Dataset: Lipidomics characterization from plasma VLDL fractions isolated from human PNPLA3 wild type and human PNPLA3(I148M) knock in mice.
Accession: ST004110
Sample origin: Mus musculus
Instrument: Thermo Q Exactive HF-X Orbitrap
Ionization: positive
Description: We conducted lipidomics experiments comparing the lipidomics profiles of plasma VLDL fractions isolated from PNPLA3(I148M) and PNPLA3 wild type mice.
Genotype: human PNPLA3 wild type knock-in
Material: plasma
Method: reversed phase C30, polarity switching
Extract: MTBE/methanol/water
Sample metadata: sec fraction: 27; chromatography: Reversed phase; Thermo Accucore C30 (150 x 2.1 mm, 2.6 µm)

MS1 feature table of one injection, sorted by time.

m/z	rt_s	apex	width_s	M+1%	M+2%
664.4578	1342	1.0e6	12	33	-
697.5904	1342	7.3e5	6	44	-
336.3258	1342	5.3e5	26	-	-
512.4162	1342	4.7e5	181	-	-
963.9072	1342	4.3e5	77	-	-
371.3157	1342	3.4e5	5	-	-
279.1585	1342	3.1e5	14	-	-
703.6893	1342	2.8e5	6	-	-
311.0452	1343	1.1e6	332	-	-
226.1802	1343	9.3e5	85	-	-
367.3249	1343	8.4e5	131	-	-
304.2494	1343	5.8e5	222	-	-
306.2720	1343	5.6e5	17	-	-
866.8180	1343	5.3e5	4	57	-
673.6974	1343	2.9e5	29	-	-
246.1014	1343	2.5e5	22	-	-
540.4480	1343	2.2e5	19	-	-
329.2449	1343	2.1e5	6	-	-
321.2644	1343	2.1e5	45	-	-
1013.9968	1343	1.8e5	20	-	-
810.7914	1343	6.7e5	6	80	-
573.9007	1343	6.0e5	4	-	-
958.8807	1343	5.6e5	14	70	-
219.0863	1343	3.9e5	6	-	-
338.2176	1343	3.7e5	7	-	-
360.1809	1343	3.1e5	3	-	-
542.4270	1343	2.3e5	21	-	-
725.6886	1343	2.1e5	21	-	-
232.1546	1343	2.1e5	65	-	-
211.0966	1343	1.8e5	9	-	-
432.2806	1344	1.9e5	4	-	-
277.2021	1344	1.9e5	14	-	-
339.0515	1345	3.6e5	149	-	-
233.0786	1345	3.1e5	19	-	-
867.7785	1345	3.0e5	4	-	-
213.0983	1345	3.0e5	180	-	-
919.8526	1345	2.3e5	5	-	-
745.6562	1346	6.1e5	174	-	-
774.6922	1346	4.9e5	177	-	-
752.5217	1346	2.7e5	19	-	-
729.7601	1346	1.8e5	11	-	-
986.8914	1347	2.4e5	20	-	-
215.1754	1348	1.7e5	18	-	-
281.1356	1349	5.5e5	342	-	-
914.8547	1349	5.3e5	8	70	-
706.6500	1349	5.2e5	6	50	-
430.3645	1349	2.2e5	18	-	-
964.8683	1350	7.8e5	8	64	-
751.5183	1350	5.7e5	22	-	-
309.2035	1350	1.7e5	7	-	-
757.7914	1350	1.7e5	13	-	-
668.6362	1350	7.9e5	5	-	-
654.6194	1350	3.1e5	5	-	-
956.8663	1350	1.8e5	5	-	-
371.3686	1352	5.5e5	5	-	-
1022.1048	1352	3.1e5	22	-	-
373.1834	1352	1.8e5	15	-	-
790.6868	1352	5.9e5	47	31	-
201.1598	1352	3.2e5	201	-	-
328.2543	1352	3.1e5	17	-	-
291.2539	1352	2.1e5	20	-	-
343.2244	1352	1.8e5	8	-	-
1128.1257	1352	1.8e5	9	-	-
1050.1354	1353	2.4e5	20	-	-
1071.9402	1353	2.0e5	17	-	-
255.1063	1354	8.7e5	20	-	-
215.0792	1354	4.1e5	17	-	-
344.1762	1354	2.8e5	15	-	-
1068.0790	1354	1.9e5	10	-	-
250.1779	1355	7.8e5	18	-	-
261.1098	1355	5.5e5	21	-	-
994.0744	1355	2.8e5	20	-	-
365.1362	1355	2.2e5	14	-	-
259.1402	1355	2.2e5	19	-	-
452.3583	1355	2.0e5	17	-	-
437.1934	1355	1.7e5	12	-	-
310.2352	1356	5.6e5	18	-	-
406.3294	1356	3.5e5	18	-	-
337.1046	1356	3.1e5	17	-	-
213.1098	1356	3.0e5	20	-	-
266.1729	1356	2.4e5	17	-	-
726.6118	1356	2.3e5	13	-	-
390.2980	1356	2.2e5	12	-	-
308.2433	1356	2.1e5	16	-	-
859.7617	1356	1.9e5	17	-	-
946.8814	1356	1.8e5	9	-	-
415.3032	1356	1.8e5	17	-	-
989.8628	1356	1.7e5	6	-	-
496.3852	1356	1.7e5	8	-	-
721.5863	1357	8.4e5	17	-	-
1021.1025	1357	3.9e5	20	-	-
374.3029	1357	3.8e5	17	-	-
517.2569	1357	3.8e5	20	-	-
573.9008	1357	3.8e5	6	-	-
399.3086	1357	3.1e5	15	-	-
966.0415	1357	3.0e5	19	-	-
443.1834	1357	2.6e5	15	-	-
226.0992	1357	2.3e5	22	-	-
773.7871	1357	2.0e5	20	-	-
248.1243	1357	2.0e5	15	-	-
227.1868	1357	1.9e5	14	-	-
243.1566	1357	1.8e5	23	-	-
743.6788	1357	1.7e5	8	-	-
1005.8582	1358	9.8e5	18	62	26
285.1309	1358	7.3e5	19	-	-
371.2769	1358	5.5e5	18	-	-
275.1237	1358	3.8e5	16	-	-
350.2665	1358	3.7e5	16	-	-
941.8727	1358	3.1e5	8	-	-
685.4365	1358	2.8e5	13	53	-
937.0067	1358	2.8e5	21	94	-
875.7549	1358	2.4e5	18	-	-
313.1168	1358	2.4e5	24	-	-
283.2246	1358	2.3e5	18	-	-
770.6911	1358	2.3e5	17	-	-
766.7187	1358	2.1e5	8	-	-
551.2410	1358	1.9e5	16	-	-
267.1570	1358	1.8e5	18	-	-
483.2725	1358	1.8e5	8	-	-
406.2931	1358	1.8e5	14	-	-
270.1427	1358	1.7e5	10	-	-
325.1616	1358	1.7e5	19	-	-
355.2817	1359	5.8e5	16	-	-
679.5756	1359	5.0e5	10	47	-
376.3187	1359	4.3e5	18	-	-
785.6895	1359	3.4e5	19	-	-
748.5259	1359	3.2e5	19	-	-
227.1003	1359	3.2e5	17	-	-
619.5971	1359	2.1e5	31	-	-
263.0816	1359	1.9e5	14	-	-
765.7207	1359	1.8e5	4	-	-
215.1255	1359	5.6e5	15	-	-
413.2664	1359	3.3e5	17	-	-
392.3137	1359	3.3e5	16	-	-
299.1099	1359	3.1e5	16	-	-
207.0854	1359	2.9e5	16	-	-
739.5745	1359	2.6e5	15	-	-
272.1549	1359	2.6e5	17	-	-
341.2663	1359	2.4e5	16	-	-
255.0854	1359	2.2e5	18	-	-
769.6925	1359	2.0e5	10	-	-
443.3348	1359	2.0e5	16	-	-
801.8180	1359	1.8e5	25	-	-
444.3241	1359	1.8e5	9	-	-
942.8848	1360	5.1e5	6	67	-
1077.1622	1360	2.7e5	16	-	-
510.4051	1361	3.7e5	55	-	-
920.8648	1361	3.0e5	7	-	-
226.9515	1361	2.7e5	21	-	-
892.8614	1361	2.0e5	6	-	-
717.6135	1362	3.2e5	22	-	-
307.2491	1362	2.8e5	190	-	-
281.1596	1362	2.4e5	41	-	-
306.3003	1362	2.3e5	9	-	-
225.2075	1362	2.2e5	23	-	-
680.6354	1363	6.7e5	9	-	-
914.8549	1363	5.3e5	5	79	-
521.5056	1363	4.5e5	86	37	-
261.2424	1363	4.4e5	11	-	-
278.2690	1363	3.8e5	11	-	-
235.1303	1363	2.5e5	43	-	-
248.1354	1363	2.5e5	21	-	-
494.4775	1363	2.4e5	12	-	-
214.1802	1363	2.1e5	74	-	-
217.1199	1363	2.1e5	29	-	-
361.0332	1363	1.9e5	4	-	-
207.1493	1363	1.8e5	8	-	-
563.5342	1364	4.0e5	17	-	-
509.4751	1364	3.9e5	11	-	-
658.6522	1364	3.7e5	6	-	-
224.9330	1364	3.7e5	7	-	-
549.5386	1364	3.2e5	45	-	-
235.2421	1364	2.7e5	4	-	-
527.4355	1364	2.7e5	178	-	-
556.4427	1364	2.4e5	181	-	-
368.3163	1364	2.3e5	10	-	-
261.1962	1364	2.2e5	20	-	-
1072.0631	1364	2.1e5	68	-	-
211.0965	1364	2.1e5	18	-	-
722.7213	1364	1.9e5	17	-	-
329.0051	1364	1.8e5	6	-	-
219.2108	1365	1.1e6	6	-	-
201.1640	1365	9.0e5	6	-	-
205.1951	1365	5.9e5	6	-	-
261.2577	1365	5.7e5	6	-	-
1070.0574	1365	5.5e5	185	-	-
313.2884	1365	5.3e5	6	-	-
723.5117	1365	4.1e5	9	47	-
674.5928	1365	3.3e5	5	-	-
272.9698	1365	3.3e5	50	-	-
371.3157	1365	3.1e5	10	-	-
207.2107	1365	3.0e5	4	-	-
554.5332	1365	3.0e5	6	-	-
327.3037	1365	2.8e5	6	-	-
565.5372	1365	2.8e5	60	-	-
466.4053	1365	2.4e5	9	-	-
301.2889	1365	2.3e5	3	-	-
240.1706	1365	2.3e5	177	-	-
577.5131	1365	2.2e5	9	-	-
589.6032	1365	2.0e5	14	-	-
381.3404	1365	1.9e5	15	-	-
409.3720	1365	1.8e5	5	-	-
255.2178	1365	1.7e5	16	-	-
649.6313	1365	1.7e5	13	-	-
273.2576	1366	1.1e6	6	-	-
217.1952	1366	1.0e6	5	-	-
424.3634	1366	9.7e5	562	44	-
746.7154	1366	7.2e5	7	57	-
452.3949	1366	7.0e5	201	37	-
331.1125	1366	5.7e5	211	-	-
419.3157	1366	5.5e5	9	-	-
245.2264	1366	5.4e5	6	-	-
263.1251	1366	4.6e5	60	-	-
221.2265	1366	4.4e5	5	-	-
381.1495	1366	3.5e5	175	-	-
363.3105	1366	3.3e5	176	-	-
964.9108	1366	3.3e5	19	-	-
481.4439	1366	3.2e5	7	-	-
651.6073	1366	3.1e5	3	-	-
638.6279	1366	3.0e5	28	-	-
222.1714	1366	3.0e5	12	-	-
533.5412	1366	2.8e5	31	-	-
450.3368	1366	2.8e5	7	-	-
313.9963	1366	2.6e5	56	-	-
446.3423	1366	2.6e5	13	-	-
360.1808	1366	2.5e5	7	-	-
496.3848	1366	2.5e5	25	-	-
729.7601	1366	2.3e5	61	-	-
785.8230	1366	2.3e5	10	-	-
208.1697	1366	2.3e5	16	-	-
453.3253	1366	2.2e5	41	-	-
658.5109	1366	2.1e5	99	-	-
369.0887	1366	2.1e5	3	-	-
469.3935	1366	1.7e5	44	-	-
666.6592	1367	8.7e5	176	26	-
739.6713	1367	6.0e5	5	60	-
277.1284	1367	5.4e5	13	-	-
1043.0295	1367	5.3e5	176	37	-
537.5057	1367	4.7e5	8	-	-
299.2734	1367	4.0e5	4	-	-
285.2576	1367	3.8e5	6	-	-
679.6356	1367	3.4e5	61	-	-
244.1657	1367	3.4e5	180	-	-
332.1492	1367	3.4e5	14	-	-
294.1551	1367	2.9e5	49	-	-
717.7248	1367	2.8e5	9	-	-
419.3424	1367	2.5e5	7	-	-
329.2450	1367	2.5e5	21	-	-
315.1226	1367	2.4e5	7	-	-
283.1870	1367	1.9e5	21	-	-
582.5649	1367	1.9e5	5	-	-
731.7222	1367	1.8e5	10	-	-
526.5020	1367	1.7e5	6	-	-
303.1802	1367	9.8e5	12	-	-
236.1871	1367	9.2e5	12	-	-
573.9006	1367	5.1e5	4	-	-
673.5902	1367	4.8e5	8	-	-
684.6130	1367	4.5e5	12	-	-
730.6587	1367	2.8e5	25	-	-
577.5701	1367	2.7e5	70	-	-
549.4818	1367	2.4e5	28	-	-
438.3368	1367	2.4e5	4	-	-
213.0869	1367	2.2e5	63	-	-
565.5574	1367	2.1e5	7	-	-
621.6009	1367	2.1e5	13	-	-
266.1476	1367	2.0e5	62	-	-
432.2806	1367	1.8e5	36	-	-
251.1255	1367	1.8e5	28	-	-
282.2791	1368	7.0e5	25	-	-
496.4212	1368	4.3e5	93	-	-
261.0659	1368	2.2e5	85	-	-
1182.1845	1368	2.1e5	27	-	-
211.1693	1368	1.9e5	12	-	-
231.1592	1369	5.5e5	12	-	-
512.3013	1369	3.4e5	180	-	-
1013.9966	1369	1.9e5	70	-	-
694.6899	1369	1.8e5	27	-	-
432.2386	1369	1.7e5	45	-	-
694.6508	1370	3.1e5	7	56	-
961.8971	1371	2.9e5	10	54	-
960.8962	1371	2.9e5	10	-	-
325.1618	1371	1.7e5	5	-	-
895.8088	1372	1.8e5	5	-	-
350.2667	1373	3.1e5	6	-	-
341.2665	1373	2.6e5	5	-	-
443.1834	1373	2.3e5	4	-	-
240.1083	1373	1.8e5	7	-	-
263.0816	1373	1.7e5	8	-	-
766.7181	1374	2.1e5	4	-	-
726.6124	1374	1.7e5	6	-	-
345.1885	1374	1.7e5	7	-	-
992.9025	1375	2.9e5	6	74	-
683.6574	1375	7.0e5	34	-	-
934.8806	1375	5.0e5	9	71	-
665.5995	1375	3.0e5	144	-	-
210.0986	1375	1.9e5	38	-	-
335.9783	1376	2.1e5	16	-	-
340.3324	1376	1.9e5	5	-	-
386.3781	1377	4.6e5	7	-	-
392.2880	1377	3.7e5	6	-	-
203.1797	1377	2.6e5	6	-	-
215.1799	1377	2.6e5	3	-	-
371.1020	1377	2.2e5	13	-	-
214.2166	1377	2.2e5	113	-	-
233.2264	1377	1.9e5	5	-	-
329.0051	1377	1.9e5	13	-	-
791.6901	1377	1.9e5	29	-	-
364.3057	1377	1.8e5	6	-	-
337.1604	1377	1.7e5	32	-	-
243.2112	1378	5.3e5	6	-	-
257.2266	1378	4.3e5	5	-	-
232.1122	1378	3.7e5	186	-	-
259.2422	1378	3.3e5	4	-	-
287.2734	1378	3.3e5	5	-	-
247.2420	1378	3.1e5	5	-	-
290.2339	1378	2.9e5	54	-	-
371.3156	1378	2.2e5	7	-	-
452.3584	1378	1.9e5	21	-	-
381.3406	1378	1.8e5	14	-	-
229.1993	1379	3.5e5	150	-	-
878.8545	1379	2.0e5	6	-	-
360.1806	1379	1.8e5	4	-	-
211.0966	1379	1.7e5	5	-	-
222.1713	1379	1.7e5	5	-	-
966.8857	1381	3.7e5	6	-	-
757.6935	1381	1.9e5	5	-	-
771.6729	1381	1.8e5	4	-	-
397.3831	1382	7.9e5	6	41	-
1098.0889	1382	4.6e5	150	-	-
747.5237	1382	4.2e5	153	-	-
859.7620	1382	2.2e5	42	-	-
430.3644	1382	2.0e5	19	-	-
908.8644	1383	5.1e5	6	63	-
259.1401	1383	2.9e5	155	-	-
717.6143	1383	2.6e5	150	-	-
714.6590	1383	2.0e5	11	-	-
969.8943	1383	1.8e5	13	-	-
255.2180	1383	1.7e5	47	-	-
965.0385	1383	4.4e5	150	-	-
937.0067	1383	3.5e5	129	-	-
1050.1344	1383	2.5e5	147	-	-
444.3238	1383	1.8e5	6	-	-
769.6927	1384	2.4e5	135	-	-
408.3326	1384	2.4e5	71	-	-
773.7872	1384	1.9e5	19	-	-
970.9148	1385	2.2e5	5	-	-
384.3708	1385	1.9e5	5	-	-
542.4269	1385	1.8e5	30	-	-
390.2980	1386	2.9e5	137	-	-
249.1565	1386	1.7e5	4	-	-
725.6883	1387	2.2e5	149	-	-
1078.1650	1387	1.8e5	11	-	-
356.2856	1387	1.8e5	5	-	-
329.1570	1387	1.7e5	12	-	-
920.8934	1388	2.4e5	8	-	-
309.1306	1389	2.1e5	55	-	-
325.1985	1389	1.8e5	28	-	-
619.5986	1390	2.0e5	25	-	-
944.9004	1391	6.4e5	9	50	-
227.1002	1391	3.7e5	139	-	-
406.2931	1392	2.2e5	28	-	-
385.2928	1392	1.9e5	25	-	-
343.2458	1392	1.7e5	18	-	-
897.8255	1392	2.6e5	6	66	-
372.2805	1392	2.1e5	6	-	-
990.8659	1392	1.7e5	9	-	-
350.2664	1393	3.9e5	138	-	-
759.6735	1393	3.4e5	137	-	-
255.1450	1393	1.9e5	52	-	-
740.7019	1393	1.8e5	36	-	-
785.6891	1394	3.4e5	138	-	-
830.7101	1394	1.7e5	42	-	-
875.7563	1395	2.6e5	144	-	-
243.1566	1395	2.1e5	27	-	-
1068.0768	1395	1.8e5	9	-	-
549.4819	1395	1.8e5	5	-	-
1040.0449	1395	1.8e5	9	-	-
522.5091	1396	1.8e5	26	-	-
323.1827	1396	1.7e5	40	-	-
275.1467	1398	1.7e5	8	-	-
757.7916	1399	2.2e5	33	-	-
444.3239	1399	2.0e5	29	-	-
918.8862	1399	6.4e5	8	-	-
593.5887	1399	2.7e5	3	-	-
744.6753	1399	2.2e5	32	-	-
668.6183	1399	1.9e5	99	-	-
743.6781	1399	1.9e5	21	-	-
524.3676	1399	1.9e5	15	-	-
920.8923	1399	1.7e5	4	-	-
337.2343	1401	2.0e5	39	-	-
438.2278	1402	2.8e5	175	-	-
1044.0319	1402	2.0e5	15	-	-
339.1776	1403	1.7e5	25	-	-
281.1596	1405	2.0e5	17	-	-
297.1672	1405	1.9e5	36	-	-
551.2410	1406	3.3e5	136	-	-
740.5782	1406	2.6e5	65	-	-
452.3583	1406	2.2e5	41	-	-
295.1513	1407	1.8e5	10	-	-
332.1490	1407	1.7e5	21	-	-
